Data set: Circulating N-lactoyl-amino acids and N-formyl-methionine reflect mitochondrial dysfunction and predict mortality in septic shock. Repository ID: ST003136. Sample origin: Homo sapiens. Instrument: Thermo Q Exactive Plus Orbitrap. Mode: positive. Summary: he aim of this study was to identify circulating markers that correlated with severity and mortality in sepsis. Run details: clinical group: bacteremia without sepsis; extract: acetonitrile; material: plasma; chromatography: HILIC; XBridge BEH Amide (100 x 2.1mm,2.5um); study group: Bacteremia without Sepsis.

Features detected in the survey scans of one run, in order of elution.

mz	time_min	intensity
351.172	8.06	1.7e5
114.103	8.06	1.5e5
116.090	8.06	1.4e5
146.093	8.06	1.2e5
513.152	8.06	1.0e5
373.155	8.06	9.9e4
98.071	8.06	9.3e4
545.324	8.06	9.1e4
520.121	8.06	8.9e4
567.306	8.06	8.3e4
333.034	8.06	7.7e4
409.168	8.06	7.4e4
415.176	8.06	7.2e4
331.133	8.06	6.8e4
180.074	8.06	6.2e4
116.082	8.06	5.9e4
128.082	8.06	5.7e4
128.095	8.06	5.5e4
535.133	8.06	4.5e4
437.017	8.06	4.5e4
687.264	8.06	4.4e4
117.074	8.08	6.9e5
213.075	8.08	5.0e5
393.194	8.08	2.9e5
114.066	8.08	2.4e5
235.057	8.08	2.1e5
114.055	8.08	2.0e5
179.090	8.08	1.9e5
491.171	8.08	1.8e5
523.343	8.08	1.1e5
489.192	8.08	1.1e5
469.190	8.08	1.0e5
387.187	8.08	9.1e4
542.103	8.08	7.4e4
511.174	8.08	6.8e4
665.282	8.08	6.8e4
198.098	8.08	4.8e4
138.053	8.08	4.6e4
143.093	8.08	4.5e4
122.081	8.10	5.5e5
88.076	8.10	5.4e5
155.079	8.10	4.8e5
128.071	8.10	2.3e5
176.389	8.10	1.9e5
123.594	8.10	1.2e5
206.158	8.10	1.0e5
116.076	8.10	9.4e4
193.035	8.10	6.3e4
395.037	8.10	4.9e4
87.046	8.10	4.6e4
443.125	8.10	4.2e4
70.065	8.12	1.2e6
173.862	8.12	1.8e5
116.075	8.12	1.4e5
252.134	8.12	1.2e5
99.067	8.12	9.8e4
307.209	8.12	6.0e4
218.150	8.12	6.0e4
564.085	8.12	4.6e4
99.092	8.14	4.9e5
157.108	8.14	2.5e5
73.063	8.14	1.3e5
98.060	8.14	1.2e5
116.066	8.14	1.1e5
133.101	8.14	1.1e5
130.081	8.14	8.3e4
117.068	8.14	8.2e4
323.167	8.14	6.7e4
387.170	8.14	6.5e4
125.082	8.14	6.0e4
639.220	8.14	4.9e4
116.084	8.14	4.8e4
75.055	8.16	5.4e5
148.110	8.16	2.7e5
365.188	8.16	2.2e5
74.024	8.16	1.8e5
345.148	8.16	1.8e5
337.182	8.16	1.2e5
159.611	8.16	7.5e4
129.102	8.18	8.4e5
191.139	8.18	2.7e5
175.146	8.18	2.4e5
97.076	8.18	1.9e5
375.138	8.18	9.5e4
131.129	8.18	9.5e4
117.102	8.18	9.0e4
112.076	8.18	8.7e4
321.224	8.18	8.6e4
175.155	8.18	7.5e4
485.145	8.18	7.5e4
343.206	8.18	7.4e4
154.061	8.18	5.9e4
82.065	8.18	5.8e4
267.072	8.18	5.0e4
533.275	8.18	4.6e4
137.071	8.18	4.4e4
581.143	8.18	4.2e4
99.092	8.20	8.1e5
128.071	8.20	7.4e5
175.198	8.20	3.2e5
